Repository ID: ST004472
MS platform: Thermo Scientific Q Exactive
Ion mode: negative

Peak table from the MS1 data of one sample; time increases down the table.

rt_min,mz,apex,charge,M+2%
11.07,344.072,8.7e4,-,-
11.07,580.160,7.5e4,1,-
11.07,399.087,7.1e4,-,-
11.07,481.090,6.1e4,-,-
11.07,541.111,5.9e4,-,-
11.07,156.912,4.8e4,-,-
11.07,443.130,4.0e4,-,-
11.09,278.034,1.9e5,1,-
11.09,216.900,1.6e5,-,-
11.09,140.963,1.3e5,-,-
11.09,420.059,1.2e5,1,-
11.09,276.054,1.1e5,-,-
11.09,405.104,9.6e4,1,-
11.09,217.103,9.1e4,-,-
11.09,122.024,5.2e4,-,-
11.09,125.854,5.1e4,-,-
11.09,399.096,4.0e4,-,-
11.09,200.934,3.9e4,-,-
11.12,322.078,1.4e5,-,-
11.12,314.011,4.6e4,-,-
11.14,143.021,8.2e4,-,-
11.16,236.024,1.1e5,-,-
11.16,236.992,9.8e4,-,-
11.16,175.996,6.1e4,-,-
11.19,128.035,3.5e5,1,-
11.19,141.070,1.4e5,-,-
11.19,180.923,5.5e4,-,-
11.19,162.019,4.7e4,-,-
11.21,142.020,4.0e5,-,-
11.21,123.946,6.5e4,-,-
11.21,130.134,6.0e4,-,-
11.21,496.044,4.7e4,-,-
11.24,217.105,1.8e5,-,-
11.24,359.014,1.2e5,1,-
11.24,124.984,9.4e4,-,-
11.24,127.001,8.2e4,-,-
11.24,193.910,5.7e4,-,-
11.24,125.945,4.9e4,-,-
11.26,299.006,3.5e5,1,-
11.26,374.992,2.6e5,1,-
